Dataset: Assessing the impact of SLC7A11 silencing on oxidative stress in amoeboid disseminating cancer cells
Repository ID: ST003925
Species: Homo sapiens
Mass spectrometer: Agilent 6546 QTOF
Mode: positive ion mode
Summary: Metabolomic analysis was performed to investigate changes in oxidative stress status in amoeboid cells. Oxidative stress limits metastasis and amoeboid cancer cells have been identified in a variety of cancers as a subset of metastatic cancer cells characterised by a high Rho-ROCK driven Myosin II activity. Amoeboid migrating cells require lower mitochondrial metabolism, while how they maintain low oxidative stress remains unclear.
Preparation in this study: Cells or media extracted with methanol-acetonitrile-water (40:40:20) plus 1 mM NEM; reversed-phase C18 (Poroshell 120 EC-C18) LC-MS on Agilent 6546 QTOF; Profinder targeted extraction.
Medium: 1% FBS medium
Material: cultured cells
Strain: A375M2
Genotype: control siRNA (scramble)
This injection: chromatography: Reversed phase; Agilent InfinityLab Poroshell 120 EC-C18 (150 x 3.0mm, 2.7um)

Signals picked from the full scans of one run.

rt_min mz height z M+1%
9.08 349.181 1.2e5 1 14
9.11 118.920 9.3e4 - -
9.11 212.088 6.6e4 1 9
9.13 102.925 3.4e4 - -
9.14 236.899 4.1e4 - -
9.14 116.941 3.2e4 - -
9.16 214.917 1.6e5 - -
9.16 249.156 8.6e4 1 16
9.16 176.970 5.8e4 - -
9.28 307.127 1.2e5 1 18
9.28 261.122 1.1e5 1 18
9.28 379.956 8.0e4 1 11
9.28 198.952 4.6e4 - -
9.28 135.067 4.5e4 1 12
9.28 343.986 2.9e4 1 15
9.28 506.073 2.7e4 - -
9.29 182.012 8.5e4 1 8
9.29 310.094 8.1e4 - -
9.29 311.090 5.2e4 1 18
9.29 222.114 4.9e4 1 18
9.29 100.010 3.2e4 1 15
9.31 127.058 2.9e5 1 9
9.31 326.072 1.3e5 - -
9.31 220.934 8.6e4 - -
9.31 204.002 3.4e4 1 12
9.33 126.069 1.7e5 - -
9.33 393.208 1.0e5 1 21
9.33 538.979 3.4e4 - -
9.33 523.007 3.3e4 - -
9.33 555.918 2.6e4 1 13
9.34 166.047 1.7e6 1 8
9.34 188.028 8.3e5 1 7
9.34 144.065 2.8e5 1 8
9.34 353.068 2.5e5 1 16
9.34 518.107 1.7e5 1 25
9.34 683.147 1.1e5 1 31
9.34 848.185 4.6e4 1 32
9.36 126.054 4.0e6 - -
9.36 468.127 8.3e4 1 26
9.36 309.103 7.5e4 - -
9.36 501.032 4.5e4 - -
9.36 120.989 4.5e4 - -
9.36 395.922 3.2e4 1 15
9.38 325.069 8.7e5 - -
9.38 309.092 3.1e5 - -
9.38 357.975 1.9e5 1 9
9.38 237.090 1.0e5 1 13
9.38 281.079 5.2e4 - -
9.38 341.997 3.8e4 - -
9.38 253.062 2.5e4 - -
9.39 138.022 2.2e5 - -
9.39 221.112 1.9e5 - -
9.39 331.074 3.7e4 - -
9.39 223.110 3.5e4 - -
9.39 385.972 3.1e4 - -
9.39 363.980 2.5e4 - -
9.41 347.051 4.2e4 - -
9.41 122.044 4.1e4 - -
9.44 246.169 3.8e4 1 18
9.46 407.187 2.6e4 1 23
9.51 372.120 3.9e4 1 17
9.53 261.122 2.6e5 1 20
9.53 329.109 1.3e5 1 19
9.53 130.158 1.2e5 1 10
9.53 180.062 1.0e5 - -
9.53 307.127 9.0e4 1 21
9.53 135.067 7.1e4 1 13
9.53 696.535 2.5e4 1 34
9.54 113.023 3.3e4 - -
9.56 437.233 1.4e5 1 23
9.58 197.127 9.2e5 1 12
9.58 265.114 8.7e4 1 15
9.58 243.132 7.7e4 1 14
9.59 229.099 8.7e4 1 14
9.61 181.096 1.3e5 1 11
9.61 275.104 6.2e4 1 12
9.61 246.169 3.3e4 1 18
9.63 558.184 1.5e6 1 27
9.63 580.165 4.3e5 1 27
9.63 561.187 1.6e5 1 27
9.63 362.239 1.3e5 1 21
9.63 304.094 6.0e4 1 16
9.63 583.169 5.2e4 1 27
9.63 201.068 5.1e4 1 13
9.63 298.569 5.1e4 2 26
9.63 772.093 4.3e4 1 30
9.63 596.132 4.1e4 1 31
9.64 483.152 6.4e4 1 25
9.64 611.482 4.2e4 1 35
9.64 291.093 3.7e4 1 14
9.64 669.487 2.8e4 1 49
9.69 451.212 3.2e4 1 24
9.74 174.184 7.2e4 1 14
9.76 481.259 1.2e5 1 24
9.86 215.124 2.8e4 1 13
9.89 171.098 4.8e4 - -
9.89 495.239 2.8e4 1 37
9.91 144.174 2.7e4 - -
9.93 525.285 1.1e5 1 30
9.96 558.184 1.2e5 1 30
